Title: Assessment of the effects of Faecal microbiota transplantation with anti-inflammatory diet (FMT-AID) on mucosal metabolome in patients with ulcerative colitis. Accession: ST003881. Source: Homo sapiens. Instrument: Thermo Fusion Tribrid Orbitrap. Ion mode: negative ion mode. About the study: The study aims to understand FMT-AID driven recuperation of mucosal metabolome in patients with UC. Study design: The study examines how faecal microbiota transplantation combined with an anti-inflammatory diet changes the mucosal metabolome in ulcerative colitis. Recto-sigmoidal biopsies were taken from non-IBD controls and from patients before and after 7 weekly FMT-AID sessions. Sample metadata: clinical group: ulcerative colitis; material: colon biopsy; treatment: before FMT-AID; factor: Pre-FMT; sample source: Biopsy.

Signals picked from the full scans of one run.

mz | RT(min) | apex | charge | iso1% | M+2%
347.028 | 4.16 | 3.5e4 | - | - | -
453.076 | 4.16 | 3.4e4 | - | - | -
335.891 | 4.16 | 3.2e4 | - | - | -
404.999 | 4.16 | 3.0e4 | - | - | -
347.052 | 4.16 | 3.0e4 | - | - | -
372.107 | 4.16 | 2.9e4 | - | - | -
176.875 | 4.16 | 2.7e4 | - | - | -
371.901 | 4.16 | 2.5e4 | - | - | -
522.196 | 4.16 | 2.5e4 | - | - | -
205.035 | 4.16 | 2.5e4 | - | - | -
307.891 | 4.16 | 2.5e4 | - | - | -
449.097 | 4.16 | 2.4e4 | - | - | -
452.168 | 4.16 | 2.4e4 | - | - | -
307.856 | 4.16 | 2.3e4 | - | - | -
466.990 | 4.16 | 2.2e4 | - | - | -
353.896 | 4.16 | 2.2e4 | - | - | -
480.245 | 4.16 | 2.1e4 | - | - | -
373.173 | 4.16 | 2.1e4 | - | - | -
430.993 | 4.16 | 2.0e4 | - | - | -
146.961 | 4.16 | 2.0e4 | - | - | -
363.048 | 4.16 | 1.9e4 | - | - | -
310.931 | 4.16 | 1.8e4 | - | - | -
194.924 | 4.16 | 1.8e4 | - | - | -
226.966 | 4.16 | 1.7e4 | - | - | -
369.591 | 4.16 | 1.7e4 | - | - | -
491.963 | 4.16 | 1.7e4 | - | - | -
513.945 | 4.16 | 1.6e4 | - | - | -
363.035 | 4.16 | 1.6e4 | - | - | -
422.955 | 4.16 | 1.6e4 | - | - | -
740.188 | 4.16 | 1.6e4 | - | - | -
418.097 | 4.16 | 1.5e4 | - | - | -
408.951 | 4.16 | 1.5e4 | - | - | -
492.123 | 4.19 | 2.6e5 | 1 | 16 | -
369.131 | 4.19 | 2.2e5 | 1 | 16 | -
146.938 | 4.19 | 1.3e5 | - | - | -
527.094 | 4.19 | 1.3e5 | - | - | -
488.110 | 4.19 | 7.3e4 | - | - | -
547.063 | 4.19 | 7.3e4 | - | - | -
777.175 | 4.19 | 6.7e4 | - | - | -
565.102 | 4.19 | 6.2e4 | - | - | -
487.086 | 4.19 | 6.1e4 | - | - | -
351.131 | 4.19 | 6.0e4 | - | - | -
529.052 | 4.19 | 4.6e4 | - | - | -
527.104 | 4.19 | 2.9e4 | - | - | -
177.957 | 4.19 | 1.8e4 | - | - | -
143.933 | 4.19 | 1.7e4 | - | - | -
237.931 | 4.19 | 1.5e4 | - | - | -
275.919 | 4.19 | 1.5e4 | - | - | -
300.120 | 4.22 | 7.4e4 | - | - | -
295.094 | 4.22 | 4.1e4 | - | - | -
574.049 | 4.22 | 2.0e4 | - | - | -
306.058 | 4.22 | 1.7e4 | - | - | -
188.933 | 4.22 | 1.5e4 | - | - | -
173.045 | 4.22 | 1.5e4 | - | - | -
251.079 | 4.25 | 2.7e5 | - | - | -
257.078 | 4.25 | 2.3e5 | - | - | -
303.083 | 4.25 | 2.1e5 | - | - | -
320.073 | 4.25 | 2.1e5 | - | - | -
316.061 | 4.25 | 1.3e5 | - | - | -
293.055 | 4.25 | 1.2e5 | - | - | -
331.162 | 4.25 | 1.1e5 | - | - | -
315.084 | 4.25 | 1.1e5 | - | - | -
332.074 | 4.25 | 1.0e5 | - | - | -
231.044 | 4.25 | 9.2e4 | - | - | -
400.184 | 4.25 | 8.2e4 | - | - | -
355.235 | 4.25 | 7.4e4 | - | - | -
361.173 | 4.25 | 6.6e4 | - | - | -
465.174 | 4.25 | 6.6e4 | - | - | -
328.061 | 4.25 | 5.9e4 | - | - | -
351.087 | 4.25 | 5.6e4 | - | - | -
567.315 | 4.25 | 4.0e4 | - | - | -
414.044 | 4.25 | 3.8e4 | - | - | -
211.001 | 4.25 | 3.8e4 | - | - | -
309.109 | 4.25 | 3.7e4 | - | - | -
488.200 | 4.25 | 3.6e4 | - | - | -
265.119 | 4.25 | 3.1e4 | - | - | -
252.916 | 4.25 | 2.9e4 | - | - | -
137.035 | 4.25 | 2.8e4 | - | - | -
472.253 | 4.25 | 2.7e4 | - | - | -
180.899 | 4.25 | 2.5e4 | - | - | -
292.130 | 4.25 | 2.4e4 | - | - | -
257.819 | 4.25 | 2.1e4 | - | - | -
681.358 | 4.25 | 2.1e4 | - | - | -
381.142 | 4.25 | 2.0e4 | - | - | -
594.290 | 4.25 | 1.8e4 | - | - | -
236.927 | 4.25 | 1.7e4 | - | - | -
211.918 | 4.25 | 1.7e4 | - | - | -
316.948 | 4.25 | 1.6e4 | - | - | -
136.910 | 4.25 | 1.5e4 | - | - | -
591.179 | 4.28 | 8.8e4 | - | - | -
438.163 | 4.28 | 3.0e4 | - | - | -
185.056 | 4.28 | 2.8e4 | - | - | -
446.189 | 4.28 | 2.4e4 | - | - | -
326.904 | 4.28 | 2.0e4 | - | - | -
433.123 | 4.30 | 4.9e4 | - | - | -
639.347 | 4.30 | 2.8e4 | - | - | -
401.112 | 4.30 | 2.5e4 | - | - | -
320.050 | 4.30 | 2.1e4 | - | - | -
279.098 | 4.33 | 1.0e5 | - | - | -
340.151 | 4.33 | 7.7e4 | 1 | 18 | -
